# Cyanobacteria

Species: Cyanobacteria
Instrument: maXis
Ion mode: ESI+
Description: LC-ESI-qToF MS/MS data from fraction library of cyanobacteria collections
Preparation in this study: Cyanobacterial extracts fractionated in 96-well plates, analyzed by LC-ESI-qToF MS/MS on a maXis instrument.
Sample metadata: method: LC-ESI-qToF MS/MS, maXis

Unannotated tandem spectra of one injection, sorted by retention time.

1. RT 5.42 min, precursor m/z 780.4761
ProductMz;int
188.1253;283
261.0774;333
291.2435;364
318.2333;371
346.2486;283
396.1676;409
442.2094;283
474.9267;289
535.2960;346
584.3412;308
618.8804;277
619.2318;258
634.2026;346
639.9218;264
641.1050;289
708.3807;999
709.3836;371
762.4025;314

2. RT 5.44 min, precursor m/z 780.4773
ProductMz;int
213.0893;381
279.2255;396
290.1781;365
366.2715;372
441.1845;365
482.0236;365
544.3130;357
564.8039;420
578.1485;523
583.6386;357
620.3179;460
620.3484;531
677.2171;491
708.3951;999
709.3749;500
709.4130;674
738.1385;372
752.4578;460

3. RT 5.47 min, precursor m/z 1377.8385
ProductMz;int
244.1406;60
262.1481;49
271.1824;49
599.3573;72
620.3287;402
621.3368;83
622.3345;36
751.4825;49
759.0657;46
759.5536;67
780.4462;999
780.6167;59
781.4531;461
782.4552;214
783.4457;95
783.4981;85
1000.2781;45

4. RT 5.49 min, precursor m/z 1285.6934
ProductMz;int
436.1051;61
539.2930;48
566.2465;58
618.8246;64
620.3278;999
621.3300;502
622.3290;184
624.3475;47
636.3775;47
637.2841;50
686.4111;59
688.3170;309
689.3156;168
689.4584;56
690.3222;66
1035.7284;52
1087.8246;66
1130.5917;49

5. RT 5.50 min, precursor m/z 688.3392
ProductMz;int
158.9680;52
220.1690;45
256.1309;55
288.1565;58
355.1597;112
361.1153;44
372.1274;45
434.8970;46
441.1956;46
482.2198;49
520.2043;54
568.0326;48
617.7957;51
620.3301;999
621.3297;479
621.4851;52
622.3347;124
623.3513;79

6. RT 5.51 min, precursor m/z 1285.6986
ProductMz;int
497.4679;41
499.2266;44
588.8461;38
604.2587;41
620.3308;999
621.3345;392
622.3290;189
643.3029;37
682.3178;47
683.3129;40
685.4066;41
686.3132;35
688.3126;419
688.4517;47
689.3123;241
690.2433;38
690.3687;36
691.3055;39

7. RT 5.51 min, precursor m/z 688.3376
ProductMz;int
134.0948;54
201.0190;44
216.1390;55
220.0720;44
243.0875;53
244.1488;54
266.1234;50
288.1569;86
355.1666;146
356.1684;62
484.2147;46
498.2084;50
498.2473;89
620.3318;999
620.4481;50
621.3325;383
622.3314;151
623.3414;60

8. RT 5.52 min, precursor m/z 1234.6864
ProductMz;int
244.1288;53
428.9275;40
496.2573;41
509.2870;46
578.2638;43
597.0912;42
620.3324;108
621.3339;111
622.3370;47
635.0443;59
636.3062;999
637.3078;542
638.3140;202
639.3096;61
694.7036;41
872.7061;46
875.1292;43
1133.4718;46

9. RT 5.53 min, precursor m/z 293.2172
ProductMz;int
103.0370;254
113.0618;245
130.0661;287
134.1107;222
139.0464;222
142.1223;339
145.1004;419
148.1158;245
149.0200;476
159.1171;259
160.1327;999
164.1517;250
167.0322;278
217.1449;222
249.0643;259
252.2518;231
273.2146;387
279.1521;292

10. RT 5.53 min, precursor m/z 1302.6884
ProductMz;int
344.0930;45
355.1443;55
355.2193;54
505.2312;62
572.9077;61
620.3297;999
621.0933;56
621.3331;515
622.3273;206
623.4109;47
636.3110;74
638.3231;58
642.3210;72
705.3132;150
706.3151;138
707.3237;71
972.7299;46
1140.2650;46

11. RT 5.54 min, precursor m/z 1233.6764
ProductMz;int
359.1446;57
377.8985;53
481.0715;61
596.0747;79
620.3237;165
621.3326;61
622.3378;69
632.0638;62
634.3380;72
636.2998;999
637.3084;462
638.3013;183
639.2993;125
713.0858;72
780.4542;55
875.0512;55
979.3803;69
1175.1448;57

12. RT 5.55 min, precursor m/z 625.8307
ProductMz;int
99.0456;80
134.1107;80
143.0844;77
162.9584;77
199.0968;97
244.1352;97
288.9185;81
358.1650;95
389.1169;103
406.1199;97
420.2487;80
554.2812;86
592.3600;86
598.3573;85
621.3322;119
622.3337;999
623.3342;389
624.3234;157

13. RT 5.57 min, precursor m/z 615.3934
ProductMz;int
150.0102;85
156.0796;81
157.0823;84
244.1328;999
245.1356;159
266.1766;102
273.1237;116
283.2184;102
288.1561;105
341.1800;92
355.1614;407
355.2216;340
356.2247;145
498.2141;102
521.2599;82
598.3541;149
599.3472;111
599.3915;94

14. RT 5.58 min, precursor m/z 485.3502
ProductMz;int
121.1051;68
123.1100;57
219.0606;68
225.1115;71
273.1881;59
283.2321;60
286.3140;85
342.1879;61
359.1183;61
369.0140;77
372.2491;999
373.2526;304
374.2558;56
385.2784;56
404.1980;77
427.8523;60
449.2101;59
467.3604;57

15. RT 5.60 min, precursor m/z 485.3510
ProductMz;int
129.0901;33
142.0867;36
143.0678;26
157.9913;28
179.0870;29
211.1537;29
225.1383;34
235.1089;32
256.8829;28
258.0832;26
279.0292;31
291.1853;29
372.2488;999
373.2555;277
374.2518;94
385.2705;42
421.2307;29
439.1656;31

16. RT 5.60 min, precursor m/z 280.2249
ProductMz;int
79.9475;312
111.1345;381
131.0230;300
138.0535;425
150.0912;362
160.1013;319
165.1626;337
168.1105;325
171.1385;350
178.0980;400
187.1170;412
225.1515;662
243.1647;612
246.2467;368
261.1669;500
261.2433;999
262.2450;631
271.2122;306

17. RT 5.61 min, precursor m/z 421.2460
ProductMz;int
146.9807;428
149.0231;580
155.0098;446
157.1198;464
167.0240;419
203.0546;455
221.0535;473
231.1086;437
273.2374;526
280.2140;794
283.2281;946
288.1718;651
288.2043;999
291.2090;535
299.1864;856
321.1396;464
323.7126;464
325.1459;437

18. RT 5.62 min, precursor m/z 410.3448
ProductMz;int
150.0930;94
159.1029;188
159.1412;57
168.1115;159
196.1206;66
225.1605;56
280.1635;59
280.2148;999
280.7160;314
281.1288;75
281.2182;128
282.2106;174
299.1858;187
300.1913;73
301.2274;92
318.1966;66
335.2059;56
368.1775;56

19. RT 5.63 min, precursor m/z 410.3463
ProductMz;int
150.1002;98
159.0998;163
159.1514;44
160.1066;46
168.1084;70
177.1144;108
196.1339;53
243.1602;40
262.1906;47
271.2125;46
280.2154;999
280.7198;409
281.2184;87
282.7263;77
299.1903;87
300.1996;70
300.7444;44
317.2084;124

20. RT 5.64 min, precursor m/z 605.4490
ProductMz;int
155.1165;78
222.1842;78
225.1503;107
243.1591;129
261.1689;88
283.2793;77
299.1913;189
317.1969;164
319.2076;85
345.1955;999
346.2001;170
347.2588;164
363.2063;170
363.2647;90
469.7682;89
545.4255;106
559.4312;101
605.4493;93

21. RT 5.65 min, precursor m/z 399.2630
ProductMz;int
98.9845;151
143.0101;161
176.9797;104
199.0733;999
200.0802;180
201.0840;131
272.2318;329
299.1621;985
300.1628;264
314.1590;116
317.2027;170
319.1870;176
360.1576;163
361.2077;127
378.1732;141
379.2840;125
396.2757;161
397.2907;600

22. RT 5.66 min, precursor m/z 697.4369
ProductMz;int
152.1134;297
175.9543;261
257.2087;277
283.2318;451
317.9726;302
351.2083;225
356.1543;261
411.3455;272
421.3352;225
439.2984;256
465.5138;225
494.2078;251
587.3702;241
598.3406;999
599.3441;256
624.4459;343
650.1129;302
695.5905;251

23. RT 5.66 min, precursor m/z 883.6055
ProductMz;int
109.0266;33
164.9176;40
165.0888;35
321.1377;34
366.9653;38
372.2516;235
373.2532;46
374.2742;34
421.2344;51
423.6578;43
452.3492;37
485.3356;999
486.3366;321
487.3356;51
540.7643;36
545.4492;44
635.3655;46
795.5060;34

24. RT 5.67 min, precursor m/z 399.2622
ProductMz;int
98.0346;110
101.1016;97
140.0430;100
149.9569;97
155.0298;110
176.9901;97
197.1564;98
199.0729;999
282.2099;191
282.2316;108
283.1922;97
283.2684;230
299.1618;865
300.1645;180
317.2086;162
329.1511;110
360.1619;163
397.2923;409

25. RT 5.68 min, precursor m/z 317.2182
ProductMz;int
113.0915;318
149.0593;326
159.1062;422
187.1495;296
214.9229;363
222.1574;407
231.9898;422
257.1000;392
261.1382;385
272.9549;304
277.2180;289
282.1185;304
283.1984;304
283.2591;304
287.2609;304
297.2071;326
315.1586;289
315.1971;999

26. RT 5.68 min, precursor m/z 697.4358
ProductMz;int
123.8485;430
238.1007;328
247.1000;350
283.2350;481
284.2327;372
303.1954;328
321.1552;328
324.2500;343
337.2089;394
339.1442;365
383.2351;328
414.2390;467
437.3113;328
439.1729;394
441.3001;511
453.2081;343
598.3398;999
599.3339;722

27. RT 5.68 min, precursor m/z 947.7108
ProductMz;int
148.0796;64
257.1606;61
349.8930;60
372.2516;142
381.0069;59
387.9034;89
434.3044;59
485.2570;72
485.3339;999
486.3374;361
487.3505;158
487.4638;71
603.1879;61
637.3673;59
762.9474;75
768.9984;61
843.1055;60
893.0756;78

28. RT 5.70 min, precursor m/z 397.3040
ProductMz;int
98.0317;299
113.0223;308
170.0824;246
199.0738;831
253.1853;268
254.1813;251
283.2192;264
297.1296;255
299.1619;999
300.1665;577
310.6892;268
317.2106;704
323.2201;836
357.7329;277
360.1555;277
373.7187;255
380.2843;339
395.2852;295

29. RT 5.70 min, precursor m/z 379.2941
ProductMz;int
93.0723;331
107.0868;323
152.0815;345
201.0332;317
233.0761;345
249.1120;274
249.1560;281
261.0999;331
302.1366;302
304.1157;274
309.1622;281
314.2163;288
314.2445;338
317.2599;274
327.1873;274
331.2204;317
341.2838;366
377.2284;999

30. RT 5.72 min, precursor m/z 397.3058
ProductMz;int
113.0206;355
144.1002;239
151.0726;248
197.1149;268
199.0768;326
225.1133;425
282.2108;429
295.1868;355
299.1609;529
317.2093;999
318.2054;322
323.2215;818
324.2137;239
334.1842;235
351.1937;231
361.2371;273
379.2892;475
395.2753;297

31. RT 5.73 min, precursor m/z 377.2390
ProductMz;int
121.0661;584
129.0565;584
130.0574;532
147.1155;545
163.1164;480
217.9378;636
235.1767;467
237.1149;610
277.2064;999
280.2776;662
293.2086;869
294.2188;726
317.2171;571
319.1446;584
355.2129;519
356.2410;532
357.1879;636
375.2115;843

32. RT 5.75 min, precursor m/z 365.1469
ProductMz;int
117.0718;268
155.1341;285
166.0822;268
181.1192;262
200.1598;374
201.1630;268
226.9469;368
261.1740;307
289.0478;324
290.1413;279
299.2080;324
303.2617;329
309.1884;273
321.1521;368
345.2463;318
350.2137;324
362.2395;999
363.2554;502

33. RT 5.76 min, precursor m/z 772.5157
ProductMz;int
135.0798;391
170.1164;468
180.1007;999
181.1046;323
197.1282;372
198.1122;531
234.1423;439
311.1975;579
334.2013;353
349.2090;463
352.2124;908
353.2069;434
403.2538;401
421.2683;391
449.2758;502
480.3093;637
481.3557;372
562.3477;512

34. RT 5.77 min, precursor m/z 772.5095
ProductMz;int
135.0789;313
170.1190;417
180.1018;999
196.1354;219
198.1113;722
199.1132;279
235.1337;247
252.1584;221
311.1953;680
334.2007;257
335.2086;267
352.2130;273
353.2292;243
367.2193;289
480.3086;496
546.3137;239
562.3472;385
631.3994;223

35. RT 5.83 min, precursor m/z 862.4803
ProductMz;int
148.1159;78
152.1133;98
244.1349;72
296.1287;87
315.1193;74
345.1348;75
367.2812;72
405.7155;78
406.2246;70
447.2476;72
583.3215;74
722.4047;152
792.0131;92
794.4661;999
795.4659;399
796.4763;159
816.4453;164
860.5675;75

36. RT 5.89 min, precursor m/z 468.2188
ProductMz;int
151.1115;440
173.0791;517
284.1138;398
310.1703;390
311.1135;432
324.1753;999
324.8344;432
326.1564;415
337.1945;440
339.2507;457
387.2769;398
407.2199;449
411.2081;508
416.2463;415
430.2522;440
445.2056;424
465.2904;534
466.3884;576

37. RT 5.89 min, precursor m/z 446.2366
ProductMz;int
114.0924;625
115.0931;130
127.0277;118
217.1676;155
252.1516;97
253.1380;98
254.1442;102
266.2122;146
270.1609;203
302.1880;597
304.1876;126
317.1712;91
392.2382;221
414.7248;99
428.2093;999
429.2171;296
430.2084;525
431.2073;143

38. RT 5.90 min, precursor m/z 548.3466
ProductMz;int
133.0073;371
177.0934;317
193.0191;378
221.1387;364
249.1175;506
250.1315;439
267.1256;371
277.1784;331
284.1406;418
321.1859;621
343.2196;371
349.1733;999
350.1804;486
421.2324;479
422.1725;405
488.3606;317
546.2868;378
546.3857;337

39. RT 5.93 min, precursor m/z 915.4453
ProductMz;int
192.0032;41
317.1178;38
324.1698;239
325.1725;71
326.1624;97
401.1921;37
434.2380;40
435.1340;49
468.2040;999
468.2708;62
469.2064;263
470.2028;533
471.2013;179
472.1959;138
473.2011;92
548.3223;54
803.8368;39
856.9388;48

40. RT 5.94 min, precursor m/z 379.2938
ProductMz;int
107.0940;822
130.9958;488
145.0665;633
175.0001;522
193.1544;488
209.1610;588
211.1394;633
224.8818;799
239.8980;533
282.2288;511
289.2503;732
291.1346;588
301.0859;533
331.9578;533
360.2240;677
376.2686;999
377.1965;633
377.2338;810

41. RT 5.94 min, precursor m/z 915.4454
ProductMz;int
158.9657;35
161.0140;40
261.0706;35
300.9030;36
307.1468;37
324.1740;202
325.1721;62
326.1679;110
468.2040;999
469.2085;313
470.2013;826
471.0322;42
471.2082;198
472.1983;93
473.2142;59
548.3299;54
549.3193;53
659.2184;36

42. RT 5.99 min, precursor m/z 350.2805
ProductMz;int
50.9710;166
109.1016;136
114.0565;152
115.0680;152
123.0788;226
142.0866;999
143.0901;133
144.1030;356
148.1309;133
155.0947;139
203.1037;131
207.1734;479
276.2318;163
291.1852;142
295.1499;196
327.1592;150
331.2633;163
345.2579;133

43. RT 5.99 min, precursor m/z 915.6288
ProductMz;int
177.1362;36
250.1529;34
358.2418;34
380.3071;33
390.2624;112
421.2327;74
433.3030;39
468.2044;64
548.1809;34
548.3339;999
549.3420;302
550.3403;122
552.3310;44
558.3030;50
562.2981;32
577.3376;37
639.3546;36
865.8749;35

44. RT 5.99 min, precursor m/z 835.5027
ProductMz;int
114.0927;99
196.0217;112
323.0592;105
324.1687;217
326.1692;206
346.7270;99
379.2975;99
390.2619;499
391.2722;161
466.5326;103
468.2055;999
468.2788;140
469.2063;659
469.2667;161
470.2013;879
470.2693;120
471.2097;345
472.2011;303

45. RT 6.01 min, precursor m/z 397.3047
ProductMz;int
124.0416;126
161.0675;106
169.9887;202
179.1143;109
179.1782;180
197.1128;111
228.0320;109
253.1415;122
267.1570;999
268.1612;224
269.1531;124
275.1722;102
336.1732;109
339.2002;117
355.2133;104
378.2250;109
384.1794;143
395.7133;126

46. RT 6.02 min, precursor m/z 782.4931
ProductMz;int
198.0536;234
255.0875;237
279.0901;188
288.1358;223
350.2652;429
387.2779;191
390.2635;999
412.2055;616
413.2031;252
413.2691;188
434.0156;198
438.2117;177
571.4064;216
605.2240;188
685.4152;298
710.4141;354
759.5047;213
760.5396;188

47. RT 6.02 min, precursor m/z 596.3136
ProductMz;int
131.0463;306
198.9938;230
208.1292;401
236.1259;999
265.1309;234
276.1268;230
383.1652;459
387.2622;239
390.2661;419
391.2618;302
414.6939;274
423.1885;293
459.2733;270
536.2783;554
538.2752;378
575.2935;230
584.7465;230
592.5320;248

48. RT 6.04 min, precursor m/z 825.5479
ProductMz;int
166.0855;30
390.2617;999
391.2649;212
392.2717;50
458.2509;253
459.2551;67
460.2594;24
757.5333;44
758.5337;41

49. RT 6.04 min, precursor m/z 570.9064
ProductMz;int
142.0849;167
145.1075;197
256.0806;155
289.1614;193
294.1697;163
350.2664;407
351.2833;159
360.1832;159
369.2415;396
369.7441;186
378.2469;999
378.7511;667
379.2460;212
387.2514;343
387.7623;212
390.2622;174
406.2190;195
514.2908;222

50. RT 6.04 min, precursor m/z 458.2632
ProductMz;int
166.0858;104
177.1122;25
189.1555;25
203.1544;28
214.0957;26
222.1098;39
223.1106;25
250.0582;25
321.7085;28
387.2518;38
387.7565;27
390.2615;999
391.2642;196
392.2714;27
412.2495;33
423.3224;29
440.2513;27
456.2237;38

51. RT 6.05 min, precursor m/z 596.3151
ProductMz;int
112.0953;160
214.1436;148
226.9497;219
229.1548;137
236.1252;999
244.1285;132
305.1284;135
309.1414;132
383.1558;173
390.2586;564
405.2195;140
423.1897;244
450.2165;175
483.2174;198
520.2112;132
536.2825;295
537.2838;239
538.2745;165

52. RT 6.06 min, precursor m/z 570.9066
ProductMz;int
207.1801;224
214.1448;999
269.0875;197
275.1633;243
280.1609;202
294.1725;369
294.6784;214
303.1769;319
303.6849;269
350.2669;333
360.1777;219
369.2431;557
369.7436;607
378.2430;745
378.7425;585
387.2498;245
387.7565;531
514.2947;723

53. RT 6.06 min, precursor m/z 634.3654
ProductMz;int
189.0899;160
251.1384;190
258.1478;205
259.1619;157
276.2223;145
280.1319;169
288.1561;211
289.1667;145
348.2025;148
350.2677;263
369.1781;999
370.1432;172
390.2697;187
390.3017;223
475.3954;142
512.2495;154
562.3586;154
585.5302;145

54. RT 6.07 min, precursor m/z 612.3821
ProductMz;int
121.1068;44
134.0968;108
229.1105;52
238.1933;40
244.1757;36
258.1497;999
259.1531;249
260.1528;52
266.1732;36
293.1487;52
340.1884;62
355.1523;35
355.2238;303
356.2260;52
387.2460;37
390.2642;63
523.3116;34
610.3467;280

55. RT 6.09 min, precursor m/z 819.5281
ProductMz;int
238.0723;122
284.0784;231
302.0957;98
390.2609;999
391.1551;87
391.2657;144
392.1627;148
409.1659;149
437.1926;105
438.1974;89
450.2202;98
451.2953;80
452.2297;97
453.2321;203
457.3073;163
458.2454;300
815.5176;181
816.5195;107

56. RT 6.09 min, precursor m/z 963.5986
ProductMz;int
153.0645;26
166.0821;29
214.1410;42
236.1187;41
237.1269;28
390.2598;100
391.2640;59
536.2698;70
592.1947;28
594.2318;28
596.2962;999
597.2957;153
598.2968;393
599.2914;132
600.3027;30
600.3677;42
749.8495;29
757.5396;34

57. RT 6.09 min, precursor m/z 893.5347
ProductMz;int
176.0661;66
329.8448;61
332.9376;61
350.2917;70
380.0797;60
385.0292;69
390.2604;999
391.2612;241
406.1827;87
441.1392;68
522.2990;120
523.3024;86
526.2333;159
527.2432;75
528.2449;77
757.5203;195
758.5349;69
759.5320;79

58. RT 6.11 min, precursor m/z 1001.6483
ProductMz;int
107.9695;22
299.0697;23
350.2687;25
390.2570;43
463.2493;21
539.2885;20
549.2997;24
577.7704;21
584.1912;20
633.3250;28
634.3452;999
635.3487;461
636.2221;32
636.2873;22
636.3531;135
637.3561;26
878.1674;21
999.5244;20

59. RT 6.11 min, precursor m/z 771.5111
ProductMz;int
221.1117;163
247.1904;169
281.1534;163
320.2286;145
390.2632;622
391.2663;169
404.2247;169
404.3157;151
405.2225;234
405.7232;145
406.2326;999
407.2325;308
408.2879;184
437.3109;160
587.7741;145
589.3716;172
633.2198;172
708.7417;154

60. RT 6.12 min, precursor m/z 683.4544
ProductMz;int
142.0891;146
150.0177;129
183.0839;129
205.0781;143
222.1095;185
228.9332;140
264.1299;124
283.1250;140
315.2267;185
319.2199;140
375.2438;138
376.2569;124
390.2613;999
391.2511;261
408.2236;132
429.2896;129
467.9240;163
524.2006;129

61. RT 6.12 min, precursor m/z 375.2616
ProductMz;int
70.9902;271
127.0324;247
127.1512;290
200.1452;234
202.0919;247
223.0566;314
241.0825;296
277.2409;302
296.1867;228
329.2519;241
335.1222;284
337.1392;228
342.3499;241
343.1977;259
343.7574;271
356.7208;339
373.2337;999
373.7141;259

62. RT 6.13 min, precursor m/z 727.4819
ProductMz;int
142.9609;396
150.0617;422
166.0820;405
186.9211;388
205.1097;491
226.9473;448
327.1080;388
335.1372;388
358.2661;456
390.2642;896
391.2665;999
503.2708;439
594.7941;422
607.2748;413
626.2066;431
663.9418;431
723.4992;482
723.5455;689

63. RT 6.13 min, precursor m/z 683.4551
ProductMz;int
133.1106;374
195.0531;528
222.1605;357
277.1386;366
314.2196;398
333.1989;422
335.1154;430
344.8653;366
361.0100;398
373.3955;520
375.2710;438
390.2626;999
391.2626;739
412.2616;382
444.3496;438
568.2374;406
597.3238;455
637.2470;374

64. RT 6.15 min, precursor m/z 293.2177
ProductMz;int
137.8925;178
140.1077;166
142.1202;155
149.0250;215
150.0252;143
160.1318;999
161.1303;221
163.0705;126
175.1541;180
206.1910;135
207.1806;135
247.1471;143
255.1771;178
255.1994;152
270.9735;149
273.1425;149
273.2199;318
291.1982;275

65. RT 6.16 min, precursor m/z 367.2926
ProductMz;int
97.1131;74
111.0865;79
136.0903;84
142.0861;149
143.0847;82
144.1074;121
145.1026;87
147.0816;93
153.0546;87
184.1031;86
227.1277;83
242.0847;80
245.0903;74
291.1926;86
292.2240;87
344.7066;79
350.2704;999
351.2709;281

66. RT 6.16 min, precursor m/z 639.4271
ProductMz;int
213.1099;342
217.1161;303
324.2037;316
341.1147;297
345.1389;309
359.6582;322
367.2762;393
371.1616;567
375.2123;309
437.2409;297
553.3179;496
565.2775;342
569.3810;297
574.0856;316
580.2990;303
622.3445;322
636.3507;999
636.4622;316

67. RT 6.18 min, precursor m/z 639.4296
ProductMz;int
167.1707;649
200.0976;474
217.0367;504
287.1439;463
301.1325;546
302.1536;525
328.9996;484
332.2407;494
367.2931;484
369.1022;525
371.1559;999
371.3990;546
375.1889;525
447.2435;515
499.2975;504
553.2925;618
637.2518;484
637.3597;504

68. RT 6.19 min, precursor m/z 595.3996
ProductMz;int
191.0726;362
243.1319;362
317.1131;999
317.2041;402
320.2360;315
325.2656;469
373.2416;322
431.7171;322
450.1681;308
460.7055;302
465.1657;375
495.2029;322
509.2637;623
523.2768;315
548.3029;335
592.3026;308
593.2873;362
593.3973;483

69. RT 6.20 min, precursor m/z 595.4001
ProductMz;int
109.0661;746
158.0618;641
162.0915;686
217.1865;656
239.0825;686
257.1387;761
271.1539;686
320.2237;746
322.1761;731
323.8852;686
325.1324;716
327.1839;731
332.2267;999
448.2503;686
470.2475;656
509.1214;776
509.2667;984
541.1903;716

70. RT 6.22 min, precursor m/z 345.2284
ProductMz;int
137.0646;59
177.0883;41
199.1478;50
240.2313;55
264.1596;55
274.1366;52
280.1443;70
291.0095;48
302.1432;102
303.1525;85
303.2364;49
307.1787;42
307.2624;61
309.1134;56
309.2408;999
310.2474;284
327.2451;67
343.2245;74

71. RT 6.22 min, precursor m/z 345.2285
ProductMz;int
96.8819;21
132.0707;21
171.1245;22
173.1133;21
199.1478;26
229.1566;20
252.1546;20
263.9075;21
301.1413;30
302.1471;36
306.2415;26
307.8881;22
309.2418;999
310.2465;257
311.2409;29
312.2667;28
325.3297;36
343.2231;32

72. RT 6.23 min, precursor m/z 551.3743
ProductMz;int
76.9104;401
139.0702;362
148.1137;433
187.1525;425
230.1273;409
269.1984;346
280.1376;401
303.1463;425
321.0915;346
383.1034;354
406.2855;448
465.2491;999
469.8421;354
486.0074;362
517.7584;370
519.0267;441
532.3225;378
535.3931;401

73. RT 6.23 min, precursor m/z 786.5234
ProductMz;int
152.1111;321
170.1213;321
180.1029;999
184.1345;386
194.1157;432
198.1147;672
252.1553;543
266.1830;333
325.2140;491
332.1887;362
349.2087;537
366.2207;368
367.2295;573
375.2566;462
463.2780;421
480.3147;573
560.3130;339
576.3610;537

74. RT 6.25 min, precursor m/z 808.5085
ProductMz;int
412.7262;171
543.3145;215
557.3354;193
579.3502;144
580.3416;150
593.3790;148
626.3461;146
695.4000;181
711.4253;173
722.4069;999
723.4103;886
724.4251;276
736.4250;770
737.4223;436
738.4142;169
764.5065;148
781.4825;140
805.7201;138
